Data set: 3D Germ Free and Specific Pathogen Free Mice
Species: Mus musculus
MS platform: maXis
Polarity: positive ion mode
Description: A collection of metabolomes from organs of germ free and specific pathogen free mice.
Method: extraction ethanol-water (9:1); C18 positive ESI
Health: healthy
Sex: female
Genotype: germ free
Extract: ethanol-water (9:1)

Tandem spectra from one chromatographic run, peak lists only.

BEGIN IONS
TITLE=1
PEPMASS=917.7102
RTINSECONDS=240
682.7270 100
494.9293 94
114.0587 91
406.2088 88
657.2994 87
637.4633 85
825.3232 85
674.6638 83
676.3326 83
827.2031 81
514.2676 78
417.1549 74
826.1629 72
594.6339 71
776.7974 71
382.0831 67
700.5324 65
204.0883 64
END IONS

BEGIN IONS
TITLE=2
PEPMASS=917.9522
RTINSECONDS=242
202.0799 100
285.1224 88
381.2947 86
620.8401 86
775.8668 84
739.8827 81
233.0816 77
577.3066 75
824.8777 69
752.9602 67
803.8214 67
914.5833 67
130.0928 66
527.0128 66
556.6093 66
759.7173 66
502.2173 62
206.0809 61
END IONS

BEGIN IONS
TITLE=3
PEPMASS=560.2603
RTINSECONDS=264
560.2642 100
63.8915 17
280.9424 16
411.2445 15
141.1153 15
366.9998 14
213.1344 14
208.0661 14
336.1205 14
318.0960 13
558.2430 13
294.1754 13
407.0347 13
127.0234 13
133.0706 12
186.1236 12
194.0876 12
465.0830 12
END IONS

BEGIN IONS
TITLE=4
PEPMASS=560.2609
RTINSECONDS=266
560.2625 100
481.2842 16
129.1062 15
271.1567 14
389.1168 14
400.2252 13
529.7267 13
265.9901 13
544.2643 12
226.1629 12
337.2654 12
372.1009 12
452.7801 12
148.0701 12
259.0273 12
110.0777 11
332.6996 11
157.0998 10
END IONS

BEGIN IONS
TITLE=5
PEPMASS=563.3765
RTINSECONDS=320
563.3741 100
228.9788 20
227.1567 17
356.9515 15
156.9829 14
313.1977 14
332.2179 14
298.0989 13
307.0577 13
426.9642 13
243.0584 13
342.8780 13
175.0292 12
212.8472 12
424.9171 12
213.0909 12
174.9897 12
411.2486 11
END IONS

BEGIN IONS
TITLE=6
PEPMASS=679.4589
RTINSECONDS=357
679.4595 100
235.0461 15
563.1043 15
634.2398 14
179.0968 14
304.0794 14
377.0135 14
371.0585 13
327.2111 13
506.8472 13
130.0905 12
419.1830 12
614.3091 12
637.0514 12
237.0648 12
624.8979 12
256.8977 12
508.9886 12
END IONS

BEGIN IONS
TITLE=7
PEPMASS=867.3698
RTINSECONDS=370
453.1650 100
454.1681 26
455.1654 22
437.1938 10
523.7272 5
453.9438 5
453.2841 5
454.2234 4
638.3212 4
159.1217 4
624.2817 4
450.4143 4
564.9548 4
115.0819 4
455.2832 4
236.0283 4
543.2257 4
822.9142 4
END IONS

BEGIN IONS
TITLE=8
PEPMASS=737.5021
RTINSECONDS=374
737.5030 100
437.1926 25
438.1922 20
120.0909 16
676.9175 16
104.1153 13
412.1441 13
702.2335 13
491.2748 13
696.1520 13
293.2114 12
437.2574 11
588.8657 11
675.0518 11
569.9468 11
607.0595 11
359.1746 10
546.9442 10
END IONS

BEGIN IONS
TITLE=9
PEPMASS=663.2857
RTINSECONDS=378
337.2738 100
93.0810 17
338.2730 17
135.0855 15
295.9065 15
164.9285 15
230.1534 15
482.2141 15
98.9899 14
124.9463 14
135.1261 14
237.9811 14
205.0978 14
274.9046 14
337.3644 14
502.8192 13
508.0479 13
95.0931 13
END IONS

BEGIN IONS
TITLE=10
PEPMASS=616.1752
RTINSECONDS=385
616.1771 100
557.1619 31
558.1691 17
445.2528 15
457.2390 13
302.1310 12
155.0164 12
245.9860 11
516.2972 11
322.9211 10
134.0237 10
184.0762 10
204.0938 10
176.0771 10
305.2208 10
273.0847 9
104.1130 9
248.9473 9
END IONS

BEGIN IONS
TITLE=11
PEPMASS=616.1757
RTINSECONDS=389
616.1750 100
557.1628 47
558.1655 10
614.1829 9
283.2723 6
555.1719 4
283.0415 4
351.2055 4
440.2543 4
240.1135 3
543.1339 3
353.1826 3
545.2939 3
338.2040 3
499.1461 3
282.2495 3
337.2907 3
345.1965 3
END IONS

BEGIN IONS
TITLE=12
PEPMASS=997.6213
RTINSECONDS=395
520.3379 100
521.3435 60
542.3195 31
184.0775 22
522.3472 17
104.1109 16
502.3417 13
568.3470 10
333.8676 9
521.3884 9
539.8113 9
536.9932 8
583.2720 8
386.2668 8
995.5809 8
616.1855 8
721.2217 8
543.3160 8
END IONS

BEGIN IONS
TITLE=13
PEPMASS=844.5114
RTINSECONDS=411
518.3181 100
519.3285 31
459.2514 20
104.1139 17
544.3306 10
421.3508 10
496.3421 10
233.1725 9
460.2708 9
374.1742 8
319.1920 8
537.3880 8
474.1111 7
683.6252 7
460.3446 7
610.1970 7
841.4419 7
245.1326 7
END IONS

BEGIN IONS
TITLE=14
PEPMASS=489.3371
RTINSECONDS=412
489.3367 100
419.1749 13
237.0891 12
375.1898 11
205.1458 11
289.1539 10
487.3119 10
231.2157 9
227.0005 9
364.1031 9
314.2780 9
440.1917 9
133.0268 8
402.3074 8
372.9907 8
371.1578 8
279.1555 7
437.1940 7
END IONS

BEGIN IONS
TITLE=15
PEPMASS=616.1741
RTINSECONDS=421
616.1718 100
557.1660 43
319.2202 29
322.2708 21
555.1599 16
614.1915 15
219.0450 12
343.9490 12
124.1607 12
237.1899 11
475.1975 11
307.2415 10
559.1561 10
491.2072 10
558.2319 10
303.0192 9
320.2294 9
613.3774 9
END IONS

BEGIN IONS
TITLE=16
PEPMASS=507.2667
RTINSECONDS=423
184.0758 100
104.1142 20
339.2854 17
125.0106 16
146.0981 16
81.0785 15
504.3441 15
401.2637 14
119.0973 14
313.2711 14
86.1026 13
326.1584 13
235.1740 13
149.0042 13
158.9062 13
173.0151 12
176.9952 12
490.2523 12
END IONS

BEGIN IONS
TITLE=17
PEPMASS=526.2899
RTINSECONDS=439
184.0786 100
341.3090 32
526.2889 20
124.9440 18
185.9907 18
125.0034 17
260.0457 14
121.0205 13
104.0543 12
342.3078 11
175.0580 10
185.0728 10
407.2992 10
98.9919 9
121.8463 9
356.0842 9
173.0266 9
267.2691 9
END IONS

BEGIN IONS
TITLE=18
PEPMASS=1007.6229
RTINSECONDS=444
482.3212 100
526.2853 89
483.3266 45
341.3070 37
184.0743 34
524.3655 28
464.3107 27
504.3073 26
527.2910 22
505.3040 19
525.3773 19
484.3375 15
342.3068 14
421.2761 14
465.3081 14
520.2739 12
508.3120 10
343.3014 10
END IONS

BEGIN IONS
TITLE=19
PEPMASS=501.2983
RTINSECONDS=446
461.2629 100
443.2510 17
462.2692 10
164.0141 8
120.9689 6
195.0065 5
342.3140 4
401.3120 4
341.3072 4
415.4394 4
379.2520 3
397.6567 3
155.0265 3
444.2657 3
382.2931 3
301.1371 3
319.1888 3
361.2781 3
END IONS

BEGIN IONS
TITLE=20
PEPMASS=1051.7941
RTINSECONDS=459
537.3932 100
538.3947 20
539.3890 11
334.9582 7
632.3532 7
375.2532 7
623.2088 7
342.1782 6
496.3268 6
539.2076 6
453.4481 6
656.1571 6
535.7457 6
676.2952 6
451.1061 5
454.7146 5
390.1325 5
400.0736 5
END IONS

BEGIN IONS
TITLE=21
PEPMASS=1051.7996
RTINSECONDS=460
537.3939 100
538.3975 53
539.3987 12
537.4824 8
293.2144 7
262.9321 6
319.0856 6
307.1862 6
248.0982 5
400.2650 5
451.1658 5
492.1204 5
79.8697 5
805.4393 5
379.0930 5
549.0887 5
722.1947 5
276.3134 5
END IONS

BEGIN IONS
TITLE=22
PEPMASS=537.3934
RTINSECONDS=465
537.3940 100
176.9964 10
184.0762 9
104.1106 8
472.1399 8
535.0935 8
125.0085 8
173.0205 8
295.1869 7
311.2201 7
443.2505 7
241.2148 7
312.2203 7
483.5112 7
535.2958 7
368.3185 7
329.1957 7
433.7931 7
END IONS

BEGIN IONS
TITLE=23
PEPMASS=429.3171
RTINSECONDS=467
429.3183 100
165.0938 39
184.0794 20
303.1479 20
324.3183 20
81.0768 17
324.2372 16
87.1069 16
183.0233 16
321.2055 15
243.0985 15
164.1150 15
119.0909 14
164.9252 14
343.2165 14
98.9945 13
132.1069 13
156.0477 13
END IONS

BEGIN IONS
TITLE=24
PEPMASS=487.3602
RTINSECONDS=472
487.3600 100
363.2811 20
399.2161 15
112.1183 13
132.1093 13
172.1275 13
340.3502 12
431.2383 12
355.2085 12
147.0874 11
188.9409 11
214.1251 11
304.2600 11
464.8386 11
416.2339 11
331.2511 11
258.1517 10
308.7458 10
END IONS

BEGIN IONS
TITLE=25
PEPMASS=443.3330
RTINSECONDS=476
443.3316 100
441.2968 44
381.8461 16
255.1232 15
203.0588 15
217.0407 13
159.0116 13
199.0762 12
233.0271 11
142.9512 10
323.2609 10
324.3304 10
159.0392 9
315.2765 9
313.3066 9
223.0974 7
425.2898 7
307.2666 7
END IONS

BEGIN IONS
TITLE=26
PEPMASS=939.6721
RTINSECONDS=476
537.3925 100
538.3937 40
425.2693 21
426.2689 11
499.1870 10
539.3970 10
484.1058 9
535.9767 9
331.6563 9
513.1278 9
561.3702 9
403.0100 8
536.0779 8
403.1896 8
422.2331 8
539.1292 8
529.1690 8
607.2696 8
END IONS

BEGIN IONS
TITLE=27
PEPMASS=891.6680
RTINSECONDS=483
537.3926 100
401.2630 66
538.3960 58
515.2105 30
377.3035 21
538.4319 20
515.2598 20
379.3239 17
475.1823 17
516.2172 15
402.2688 15
428.2096 14
87.0495 13
376.2540 13
478.2238 13
512.1728 13
375.2868 13
143.9869 13
END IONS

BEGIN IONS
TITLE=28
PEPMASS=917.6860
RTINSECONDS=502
537.3950 100
538.3971 39
403.2805 12
540.4015 9
539.4046 7
571.3710 6
401.2142 6
540.4408 6
405.3068 6
537.3352 6
372.3849 6
415.2408 5
264.2070 5
411.2685 5
492.1339 5
373.6634 5
538.4908 5
132.9216 5
END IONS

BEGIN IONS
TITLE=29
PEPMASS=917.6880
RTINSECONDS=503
537.3944 100
538.4008 27
537.4584 21
539.3968 19
353.2769 17
164.9260 14
403.3161 12
405.2938 12
242.7703 11
405.3643 11
443.3179 11
900.5472 11
382.1262 11
895.4362 10
142.9513 10
541.3335 10
405.3322 10
503.5864 10
END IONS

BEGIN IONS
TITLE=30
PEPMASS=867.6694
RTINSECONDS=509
537.3946 100
538.3954 32
539.3931 12
538.4628 5
483.0876 4
537.5175 4
539.1862 3
END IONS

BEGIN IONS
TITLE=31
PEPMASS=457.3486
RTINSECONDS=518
457.3450 100
455.3186 21
259.2064 16
109.1122 15
176.0771 13
227.0516 13
337.2143 12
169.0974 11
122.1097 11
241.2362 11
179.1847 10
213.1458 10
253.1931 10
198.0788 10
236.0406 10
97.0672 9
455.2410 9
335.4062 9
END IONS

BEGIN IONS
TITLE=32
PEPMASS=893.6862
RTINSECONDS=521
537.3932 100
538.3961 39
539.3889 11
377.2644 6
375.2863 5
378.2900 4
314.0244 4
776.2258 4
375.3362 4
420.4861 4
334.1766 3
376.3085 3
109.1038 3
540.3754 3
536.9843 3
228.2060 3
376.2834 3
646.3264 3
END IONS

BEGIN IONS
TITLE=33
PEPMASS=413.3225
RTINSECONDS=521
413.3220 100
225.1027 14
166.0533 13
341.1826 13
132.1045 12
83.0609 12
179.0622 12
81.0767 11
125.0995 11
86.1006 11
133.1048 11
137.1342 11
158.0029 11
159.0866 11
161.9854 11
168.2067 11
279.2253 11
104.0664 10
END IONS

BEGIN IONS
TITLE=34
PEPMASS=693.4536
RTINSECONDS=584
693.4546 100
437.2136 13
691.4487 11
507.3478 10
505.3482 10
350.2706 9
691.4835 9
351.2605 8
439.2283 8
253.1460 8
207.1210 7
359.1857 7
393.3281 7
172.1301 7
191.9226 7
433.3669 7
485.4365 7
664.4130 7
END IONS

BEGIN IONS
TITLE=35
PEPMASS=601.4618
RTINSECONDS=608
601.4664 100
307.2562 14
117.0994 12
559.4833 12
133.0844 12
307.2283 12
200.0365 11
275.0925 11
431.1846 11
168.1992 11
531.6642 10
163.0651 10
578.7837 10
215.0365 10
178.1194 9
209.0852 9
320.1733 9
367.0607 9
END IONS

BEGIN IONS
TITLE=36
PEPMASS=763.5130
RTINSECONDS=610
625.5173 100
184.0739 65
623.5001 32
101.0788 27
143.0985 25
339.2885 24
626.5299 24
621.4786 23
626.5229 22
627.5317 21
109.1081 19
102.1351 16
164.0095 16
739.5800 16
167.1079 15
145.1124 15
175.1484 14
221.1451 14
END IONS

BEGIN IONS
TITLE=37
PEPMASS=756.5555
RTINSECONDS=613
756.5598 100
184.0756 50
185.0838 25
663.4522 18
307.8491 17
95.0686 16
90.1004 16
97.0825 16
357.9814 15
399.1370 15
193.0921 14
651.5944 14
113.1013 14
233.1730 14
284.8107 13
339.2805 13
484.8064 13
425.3148 13
END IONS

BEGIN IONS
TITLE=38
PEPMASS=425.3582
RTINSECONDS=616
425.3572 100
423.1291 19
423.2705 15
153.1313 13
253.0948 13
347.1677 13
361.3847 12
149.1433 11
217.2073 11
184.8941 11
107.0909 11
171.0648 11
123.0823 11
255.1228 10
324.3250 10
405.3712 10
321.1552 10
271.2088 9
END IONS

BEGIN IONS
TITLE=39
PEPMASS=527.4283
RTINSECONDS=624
527.4286 100
190.9139 17
220.2304 12
232.9914 12
177.1133 11
525.4362 11
284.8113 11
524.5988 11
123.0873 11
264.1755 10
121.1062 10
184.8886 10
232.0942 10
383.3054 9
95.0921 9
184.9193 9
295.1897 9
397.2022 9
END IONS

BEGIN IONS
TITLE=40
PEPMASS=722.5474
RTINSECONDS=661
722.5499 100
685.4271 21
146.9131 16
470.3511 15
177.1172 14
720.9689 14
587.5585 14
200.1283 13
334.9827 13
417.2422 13
489.1595 13
607.3870 13
85.1109 13
137.1547 13
469.1276 13
473.2700 13
545.3756 13
117.0946 12
END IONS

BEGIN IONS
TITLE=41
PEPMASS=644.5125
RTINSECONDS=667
644.5102 100
251.0907 33
284.2701 33
385.2090 32
134.0881 31
237.1075 31
642.5436 31
371.2459 30
603.5563 30
137.0620 30
641.5442 30
315.2408 29
439.9873 29
491.3265 28
164.9281 28
601.4874 28
255.1133 27
357.0070 27
END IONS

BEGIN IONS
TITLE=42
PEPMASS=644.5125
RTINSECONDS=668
644.5106 100
121.1058 37
243.8429 33
259.2130 33
343.2313 33
371.1622 33
223.0826 33
641.4594 33
423.2671 32
333.1495 31
267.1457 30
308.8156 30
641.5100 30
587.5490 30
411.1516 29
504.5500 28
433.3129 27
532.2326 27
END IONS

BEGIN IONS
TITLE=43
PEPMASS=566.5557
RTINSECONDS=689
264.2720 100
265.2726 51
310.3155 24
253.2713 19
224.1397 16
564.3414 15
548.5656 15
252.2685 13
142.9418 12
231.0548 12
342.1707 12
96.9291 12
400.2050 12
327.3400 11
498.2425 11
124.0928 11
264.3145 11
294.9487 11
END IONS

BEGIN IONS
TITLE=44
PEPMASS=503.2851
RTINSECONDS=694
503.2777 100
501.4258 27
457.2737 21
501.3541 18
300.1965 15
120.9901 15
177.0284 14
458.2838 12
175.0320 12
500.3934 12
228.9310 12
501.4719 12
284.8176 11
436.4351 11
440.2681 11
315.0582 11
482.1622 11
261.1822 10
END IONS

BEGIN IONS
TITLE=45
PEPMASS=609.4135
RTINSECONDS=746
282.3159 100
609.4169 55
607.3188 20
538.5916 20
520.5768 18
97.0771 16
187.9096 15
133.8537 15
424.2003 14
244.0542 14
607.4168 14
107.9733 13
300.3064 13
441.2233 13
232.0693 13
208.8987 13
281.9929 13
399.2361 12
END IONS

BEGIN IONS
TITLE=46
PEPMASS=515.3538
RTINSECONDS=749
515.3511 100
291.1223 34
513.4155 29
205.1124 26
327.2266 21
449.1975 20
121.0935 20
284.2658 19
90.9849 19
341.2280 18
381.0046 18
158.9684 17
237.1543 17
249.0705 17
286.3597 17
331.1867 17
176.0729 17
177.0212 17
END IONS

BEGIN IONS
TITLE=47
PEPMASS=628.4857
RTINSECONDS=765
560.4998 100
561.5005 24
107.9774 14
226.9858 14
369.1812 13
213.0096 13
561.3267 12
439.1420 12
182.9750 12
271.1470 12
542.4946 12
458.3299 11
626.5045 11
233.0969 11
399.2438 11
457.6833 11
293.1724 11
158.9660 11
END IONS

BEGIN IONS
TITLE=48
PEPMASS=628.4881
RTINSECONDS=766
560.4990 100
561.5041 52
163.0650 11
562.5004 11
111.0893 10
158.9677 10
297.2755 10
284.9512 9
162.0563 9
625.9080 9
216.9230 8
294.9052 8
184.8862 8
333.3127 8
401.2161 8
585.9694 8
583.4746 8
140.0735 8
END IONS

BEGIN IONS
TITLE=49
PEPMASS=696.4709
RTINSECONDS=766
560.5014 100
561.5028 31
111.1250 15
562.5038 15
693.4868 14
147.0993 13
137.1413 12
216.9235 12
331.1351 11
443.2713 11
559.5206 11
579.0416 11
504.2863 11
327.7112 11
347.2089 10
495.2653 10
278.1438 9
247.0786 9
END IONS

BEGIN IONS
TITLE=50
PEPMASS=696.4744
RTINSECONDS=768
560.5002 100
561.5043 53
132.0386 16
227.1298 16
215.1649 15
334.9882 15
424.2127 15
562.5052 15
339.1083 14
555.5739 14
409.2437 14
80.9552 13
222.1159 13
413.1900 13
439.2965 13
501.8036 13
676.4490 13
693.4598 13
END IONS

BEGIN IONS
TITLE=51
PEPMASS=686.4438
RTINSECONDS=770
560.5014 100
561.5090 28
120.9924 23
242.8512 16
413.0613 14
325.1550 14
664.4655 14
528.3292 13
684.6414 13
684.4229 13
267.1138 12
560.4186 12
562.3422 11
686.4403 11
223.0950 11
230.9325 11
299.2125 11
385.1910 11
END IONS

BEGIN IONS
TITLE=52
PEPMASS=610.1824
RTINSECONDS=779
355.0687 100
356.0721 60
239.0960 52
299.0624 50
285.0099 45
282.3150 39
221.0837 30
522.5996 29
608.6639 28
418.9900 25
520.5776 22
240.0965 22
419.9960 22
300.0621 21
299.3112 19
149.0478 17
267.0007 17
301.0650 17
END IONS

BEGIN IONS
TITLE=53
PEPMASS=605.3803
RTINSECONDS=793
537.3937 100
538.3944 36
200.9573 16
539.3915 15
529.9285 13
520.5801 12
368.8604 12
540.4628 12
87.0513 11
158.9685 11
375.2482 10
403.0021 9
230.9260 9
337.8464 9
536.2392 9
401.1407 9
534.9280 9
216.9225 9
END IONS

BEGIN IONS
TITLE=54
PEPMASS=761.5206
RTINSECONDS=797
247.1187 100
184.0751 45
124.0421 25
537.3942 21
248.1202 20
538.3926 16
623.5060 15
758.5715 10
90.9856 9
184.1092 8
300.8619 8
124.0904 8
159.1624 8
384.9688 8
546.0576 7
216.9212 7
344.0908 7
489.1059 7
END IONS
